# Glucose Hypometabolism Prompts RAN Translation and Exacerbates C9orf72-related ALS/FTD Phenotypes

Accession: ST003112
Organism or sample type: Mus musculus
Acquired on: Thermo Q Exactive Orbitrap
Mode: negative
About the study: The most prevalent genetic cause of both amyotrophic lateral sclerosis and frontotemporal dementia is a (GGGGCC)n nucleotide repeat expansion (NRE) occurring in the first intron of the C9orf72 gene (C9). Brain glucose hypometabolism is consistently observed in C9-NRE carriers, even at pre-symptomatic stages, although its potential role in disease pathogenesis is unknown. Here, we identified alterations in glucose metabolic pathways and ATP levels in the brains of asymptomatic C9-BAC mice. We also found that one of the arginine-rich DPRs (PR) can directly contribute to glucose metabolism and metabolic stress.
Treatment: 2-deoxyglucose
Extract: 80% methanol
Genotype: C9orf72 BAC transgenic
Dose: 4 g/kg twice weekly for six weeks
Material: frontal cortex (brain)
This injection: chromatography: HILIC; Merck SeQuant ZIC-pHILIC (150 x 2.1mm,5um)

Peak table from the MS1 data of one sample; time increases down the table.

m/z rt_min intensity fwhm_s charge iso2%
139.051 11.43 2.9e4 6 - -
341.109 11.43 2.8e4 11 - -
547.121 11.45 3.8e5 11 1 -
634.153 11.45 1.9e5 9 - -
356.976 11.45 1.8e5 12 - -
238.020 11.45 1.6e5 13 - -
221.025 11.45 1.2e5 13 - -
265.020 11.45 1.1e5 14 - -
157.050 11.45 8.9e4 36 - -
663.132 11.45 8.6e4 8 - -
257.028 11.45 7.4e4 13 - -
337.063 11.45 6.2e4 14 - -
665.214 11.45 5.0e4 5 - -
557.080 11.45 3.0e4 12 - -
334.072 11.45 2.8e4 8 - -
487.100 11.47 1.9e5 9 - -
563.183 11.47 7.8e4 13 - -
503.162 11.47 7.0e4 12 - -
725.236 11.47 4.5e4 8 - -
163.040 11.47 4.4e4 5 - -
96.987 11.47 4.1e4 8 - -
301.065 11.49 3.3e5 7 - -
393.048 11.49 2.0e5 21 - -
78.959 11.49 1.9e5 4 - -
330.044 11.49 1.8e5 7 - -
272.054 11.49 5.0e4 11 - -
129.092 11.49 4.6e4 16 - -
193.014 11.49 3.1e4 8 - -
620.138 11.51 1.1e5 8 - -
127.004 11.51 8.8e4 11 - -
442.972 11.51 8.1e4 12 - -
158.046 11.51 5.4e4 43 - -
450.141 11.53 9.4e4 11 - -
433.110 11.55 3.1e5 9 1 -
362.078 11.55 3.0e5 9 - -
278.034 11.55 1.6e5 28 - -
265.067 11.55 1.2e5 11 - -
636.199 11.55 9.1e4 7 - -
441.052 11.55 7.6e4 7 - -
417.044 11.55 7.3e4 8 - -
440.052 11.55 7.2e4 8 - -
429.058 11.55 7.0e4 12 - -
306.047 11.55 6.9e4 9 - -
103.004 11.55 5.6e4 42 - -
452.134 11.55 4.9e4 8 - -
214.033 11.57 3.2e5 12 - -
239.067 11.57 3.0e5 13 - -
241.012 11.57 2.9e5 12 - -
142.998 11.57 2.4e5 12 - -
766.108 11.57 1.9e5 14 - -
154.012 11.57 1.5e5 12 - -
394.099 11.57 1.4e5 9 - -
372.980 11.57 1.3e5 9 - -
295.003 11.57 1.2e5 8 - -
310.963 11.57 1.1e5 12 - -
269.088 11.57 1.0e5 12 - -
304.061 11.57 9.8e4 15 - -
267.072 11.57 9.6e4 11 - -
316.048 11.57 6.9e4 6 - -
247.057 11.57 6.2e4 7 - -
155.035 11.57 5.6e4 9 - -
615.154 11.57 5.6e4 6 - -
320.079 11.57 5.4e4 7 - -
195.051 11.57 2.9e4 12 - -
326.110 11.57 2.6e4 8 - -
369.070 11.59 3.8e5 9 1 -
418.069 11.59 3.6e5 11 - -
302.099 11.59 3.1e5 11 - -
71.014 11.59 2.1e5 13 - -
314.994 11.59 1.8e5 8 - -
299.035 11.59 1.7e5 9 - -
131.823 11.59 1.2e5 7 - -
275.088 11.59 1.2e5 8 - -
390.071 11.59 9.8e4 12 - -
132.239 11.59 9.4e4 9 - -
322.000 11.59 8.4e4 9 - -
154.062 11.59 7.2e4 30 - -
303.023 11.59 6.7e4 7 - -
141.030 11.59 6.4e4 25 - -
377.997 11.59 6.3e4 8 - -
121.955 11.59 5.8e4 8 - -
139.007 11.59 5.7e4 24 - -
343.118 11.59 5.0e4 5 - -
362.979 11.59 4.5e4 8 - -
290.100 11.59 3.3e4 6 - -
150.020 11.59 2.9e4 13 - -
258.038 11.61 3.2e5 12 - -
266.005 11.61 3.2e5 11 - -
285.979 11.61 1.3e5 8 - -
386.097 11.61 1.2e5 8 - -
378.072 11.61 9.8e4 11 - -
210.033 11.61 8.7e4 28 - -
356.952 11.61 7.4e4 5 - -
268.937 11.61 6.1e4 11 - -
421.024 11.61 5.6e4 6 - -
83.025 11.61 5.0e4 28 - -
325.061 11.61 3.0e4 7 - -
450.958 11.61 2.6e4 7 - -
379.069 11.63 3.2e5 13 1 -
346.984 11.63 2.7e5 12 - -
